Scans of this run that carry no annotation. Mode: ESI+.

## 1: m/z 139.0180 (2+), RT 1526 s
mz:56.9658 ab:100
mz:70.6891 ab:24
mz:71.9175 ab:23
mz:74.8618 ab:24
mz:74.9052 ab:24
mz:74.9439 ab:26
mz:75.0037 ab:26
mz:77.9352 ab:24
mz:78.1486 ab:28
mz:78.1944 ab:30
mz:78.2702 ab:26
mz:78.3101 ab:27
mz:81.6610 ab:33
mz:81.8282 ab:27
mz:85.5106 ab:25
mz:85.5612 ab:26
mz:86.3556 ab:28
mz:107.8715 ab:28

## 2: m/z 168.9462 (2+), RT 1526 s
mz:128.9537 ab:100
mz:152.0706 ab:10

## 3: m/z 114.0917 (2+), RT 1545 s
mz:55.0187 ab:1
mz:55.0552 ab:1
mz:68.0501 ab:1
mz:69.0706 ab:6
mz:74.8933 ab:1
mz:78.1805 ab:1
mz:78.2394 ab:1
mz:79.0550 ab:6
mz:81.6942 ab:1
mz:81.7514 ab:1
mz:85.4457 ab:1
mz:86.3577 ab:1
mz:89.4661 ab:1
mz:96.0816 ab:6
mz:96.2213 ab:1
mz:97.0650 ab:1
mz:114.0917 ab:100
mz:121.7774 ab:1

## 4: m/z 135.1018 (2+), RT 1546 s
mz:58.9323 ab:19
mz:70.6927 ab:20
mz:72.0842 ab:20
mz:72.0991 ab:22
mz:72.2657 ab:20
mz:73.0656 ab:100
mz:75.3421 ab:27
mz:75.3490 ab:26
mz:78.6554 ab:22
mz:78.6916 ab:23
mz:82.2256 ab:23
mz:85.9364 ab:19
mz:85.9677 ab:30
mz:85.9815 ab:19
mz:96.2217 ab:21
mz:99.0279 ab:21
mz:107.8757 ab:28
mz:154.1235 ab:26

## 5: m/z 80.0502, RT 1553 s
mz:53.0395 ab:2
mz:80.0502 ab:100

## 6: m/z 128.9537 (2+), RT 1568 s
mz:61.9748 ab:2
mz:62.9826 ab:23
mz:128.9537 ab:100

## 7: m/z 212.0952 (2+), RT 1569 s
mz:58.0660 ab:5
mz:59.0500 ab:1
mz:72.0817 ab:4
mz:78.9161 ab:1
mz:88.0764 ab:1
mz:90.0921 ab:4
mz:123.0112 ab:3
mz:168.0697 ab:1
mz:212.0953 ab:100

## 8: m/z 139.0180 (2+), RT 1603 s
mz:56.9658 ab:100
mz:74.8854 ab:22
mz:77.9447 ab:23
mz:78.1742 ab:24
mz:78.1792 ab:30
mz:78.2266 ab:25
mz:78.2319 ab:29
mz:78.2756 ab:19
mz:81.6895 ab:24
mz:81.7460 ab:29
mz:85.4419 ab:25
mz:85.5017 ab:20
mz:85.5079 ab:19
mz:89.4645 ab:20
mz:89.5295 ab:19
mz:98.3987 ab:18
mz:132.7938 ab:19
mz:159.0719 ab:19

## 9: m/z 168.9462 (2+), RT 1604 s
mz:128.9537 ab:100
mz:152.0703 ab:7

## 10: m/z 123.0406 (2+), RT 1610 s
mz:70.6898 ab:10
mz:71.7968 ab:10
mz:74.8694 ab:10
mz:74.8827 ab:9
mz:75.0412 ab:8
mz:78.1253 ab:9
mz:78.1721 ab:8
mz:78.3343 ab:8
mz:78.3476 ab:8
mz:80.0502 ab:16
mz:82.0143 ab:11
mz:89.4714 ab:11
mz:89.4777 ab:9
mz:93.6818 ab:9
mz:93.7498 ab:9
mz:98.4088 ab:9
mz:100.0249 ab:100
mz:118.0353 ab:29

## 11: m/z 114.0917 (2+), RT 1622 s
mz:54.1209 ab:2
mz:69.0705 ab:7
mz:69.4552 ab:2
mz:69.4798 ab:2
mz:72.3814 ab:1
mz:72.4257 ab:2
mz:72.4395 ab:2
mz:75.4923 ab:2
mz:75.5392 ab:1
mz:75.5542 ab:1
mz:75.5592 ab:1
mz:78.8079 ab:1
mz:78.8631 ab:2
mz:78.8790 ab:2
mz:79.0549 ab:7
mz:86.2116 ab:1
mz:96.0812 ab:4
mz:114.0917 ab:100

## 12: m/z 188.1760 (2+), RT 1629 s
mz:69.5280 ab:3
mz:72.0816 ab:100
mz:72.4192 ab:4
mz:75.5119 ab:4
mz:75.5304 ab:5
mz:77.9369 ab:3
mz:78.8514 ab:5
mz:82.3910 ab:5
mz:86.1805 ab:4
mz:94.5814 ab:4
mz:100.0761 ab:62
mz:107.8739 ab:3
mz:109.7242 ab:3
mz:117.1026 ab:16
mz:121.7808 ab:3
mz:154.6362 ab:4
mz:171.1493 ab:46
mz:188.1759 ab:59

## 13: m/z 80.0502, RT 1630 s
mz:53.0395 ab:1
mz:80.0502 ab:100

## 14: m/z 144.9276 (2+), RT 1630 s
mz:62.9298 ab:37
mz:63.9359 ab:5
mz:69.2630 ab:6
mz:72.2162 ab:6
mz:72.2365 ab:7
mz:72.2416 ab:5
mz:75.2954 ab:6
mz:75.3212 ab:5
mz:78.5916 ab:5
mz:78.6307 ab:6
mz:78.6531 ab:5
mz:78.6722 ab:6
mz:86.0413 ab:5
mz:103.9557 ab:5
mz:121.9665 ab:100
mz:132.0899 ab:6
mz:144.9276 ab:93
mz:154.0833 ab:5

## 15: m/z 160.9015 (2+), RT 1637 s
mz:54.1220 ab:1
mz:69.3006 ab:1
mz:72.1176 ab:1
mz:72.1422 ab:1
mz:72.2186 ab:2
mz:75.3251 ab:2
mz:77.9347 ab:1
mz:78.5217 ab:1
mz:78.5720 ab:1
mz:78.6360 ab:1
mz:82.1018 ab:1
mz:82.2302 ab:1
mz:98.7895 ab:1
mz:117.0695 ab:2
mz:143.0730 ab:1
mz:144.0809 ab:41
mz:160.9014 ab:100
mz:178.4019 ab:2

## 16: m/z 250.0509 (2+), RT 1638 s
mz:54.1254 ab:3
mz:58.9340 ab:3
mz:71.6130 ab:3
mz:71.7055 ab:3
mz:74.6959 ab:3
mz:74.7182 ab:2
mz:77.9163 ab:2
mz:77.9364 ab:3
mz:77.9419 ab:4
mz:81.4780 ab:3
mz:85.1591 ab:2
mz:85.2275 ab:2
mz:108.4708 ab:3
mz:154.4940 ab:3
mz:160.9669 ab:32
mz:182.5277 ab:3
mz:218.9512 ab:2
mz:250.0512 ab:100

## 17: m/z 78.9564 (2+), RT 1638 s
mz:63.9988 ab:14
mz:66.4298 ab:16
mz:66.4473 ab:17
mz:69.1603 ab:17
mz:69.1651 ab:20
mz:69.1690 ab:17
mz:69.1876 ab:23
mz:69.2126 ab:16
mz:72.0770 ab:13
mz:72.0812 ab:13
mz:72.1009 ab:21
mz:72.1279 ab:13
mz:75.1813 ab:16
mz:75.2022 ab:20
mz:78.9564 ab:100
mz:82.0317 ab:16
mz:85.8036 ab:14
mz:89.8414 ab:16

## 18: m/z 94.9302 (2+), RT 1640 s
mz:50.4887 ab:1
mz:54.1232 ab:1
mz:64.4108 ab:1
mz:65.6115 ab:1
mz:68.0506 ab:1
mz:68.2741 ab:1
mz:75.0305 ab:1
mz:75.2813 ab:1
mz:77.8446 ab:1
mz:77.9367 ab:2
mz:78.1138 ab:1
mz:78.2379 ab:1
mz:78.2425 ab:1
mz:78.2953 ab:1
mz:78.3389 ab:1
mz:81.7576 ab:1
mz:85.6371 ab:1
mz:94.9302 ab:100

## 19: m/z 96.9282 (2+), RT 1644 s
mz:58.7219 ab:3
mz:69.0451 ab:4
mz:69.0817 ab:4
mz:69.1122 ab:4
mz:69.1170 ab:3
mz:69.2076 ab:3
mz:70.6936 ab:4
mz:71.9195 ab:3
mz:71.9513 ab:4
mz:75.2017 ab:3
mz:77.9382 ab:4
mz:78.2813 ab:5
mz:78.4303 ab:4
mz:78.5390 ab:4
mz:87.7568 ab:3
mz:89.5885 ab:4
mz:96.9283 ab:100

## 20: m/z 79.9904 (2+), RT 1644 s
mz:53.0394 ab:100

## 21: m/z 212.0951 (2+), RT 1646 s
mz:58.0660 ab:4
mz:59.0500 ab:1
mz:72.0815 ab:4
mz:88.0764 ab:1
mz:90.0921 ab:2
mz:123.0113 ab:3
mz:168.0697 ab:1
mz:212.0952 ab:100

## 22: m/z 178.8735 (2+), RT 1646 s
mz:74.7946 ab:1
mz:74.8490 ab:1
mz:74.8727 ab:1
mz:77.9356 ab:1
mz:78.1355 ab:1
mz:78.1657 ab:1
mz:78.2264 ab:1
mz:81.6438 ab:1
mz:81.6488 ab:1
mz:81.6761 ab:1
mz:81.6813 ab:1
mz:85.3990 ab:1
mz:85.4282 ab:1
mz:89.4136 ab:1
mz:89.4508 ab:1
mz:132.6537 ab:1
mz:178.8736 ab:100
mz:184.4659 ab:1

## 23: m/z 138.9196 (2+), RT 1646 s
mz:56.9656 ab:34
mz:62.3456 ab:16
mz:72.2952 ab:22
mz:75.2761 ab:18
mz:75.4041 ab:20
mz:75.4607 ab:22
mz:78.5869 ab:17
mz:78.7222 ab:18
mz:78.8190 ab:20
mz:86.3583 ab:23
mz:90.0128 ab:17
mz:94.9303 ab:100
mz:100.2053 ab:18
mz:104.0759 ab:18
mz:132.0891 ab:27
mz:135.9024 ab:17
mz:154.0743 ab:26
mz:159.0556 ab:19

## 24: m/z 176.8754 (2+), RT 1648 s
mz:176.8755 ab:100

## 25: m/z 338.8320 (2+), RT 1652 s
mz:94.9302 ab:6
mz:176.8755 ab:100
mz:232.8420 ab:21

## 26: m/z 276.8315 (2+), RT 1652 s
mz:176.8754 ab:100

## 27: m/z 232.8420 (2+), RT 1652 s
mz:176.8755 ab:100

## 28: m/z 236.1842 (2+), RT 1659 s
mz:58.0660 ab:8
mz:72.8284 ab:4
mz:75.9581 ab:3
mz:79.2998 ab:3
mz:79.3717 ab:3
mz:86.0971 ab:100
mz:87.1003 ab:59
mz:236.1840 ab:81

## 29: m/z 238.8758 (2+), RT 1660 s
mz:52.5259 ab:3
mz:72.6820 ab:4
mz:72.7506 ab:4
mz:75.8762 ab:6
mz:79.2626 ab:5
mz:94.5991 ab:4
mz:94.9303 ab:21
mz:96.2251 ab:5
mz:107.8763 ab:5
mz:133.0379 ab:4
mz:138.4762 ab:4
mz:176.8757 ab:100
mz:211.7122 ab:4
mz:219.9377 ab:4
mz:231.3501 ab:4
mz:241.6498 ab:3

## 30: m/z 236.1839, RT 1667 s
mz:86.0971 ab:100
mz:87.1004 ab:48
mz:236.1837 ab:63

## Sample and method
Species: Homo sapiens
Instrument: Thermo Q Exactive HF hybrid Orbitrap
Preparation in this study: Stool polar metabolite extraction at 10 mg/mL; HILIC (SeQuant ZIC-pHILIC) LC-MS/MS on Thermo Q Exactive HF with data-dependent acquisition.
Time: infancy
Clinical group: not peanut allergic (tolerant)
Material: feces
This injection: chromatography: HILIC; SeQuant ZIC-pHILIC (150 x 2.1 mm,5um); allergic infant: Tolerant infant
Study: Stool global metabolite levels in peanut allergy (Part 2)
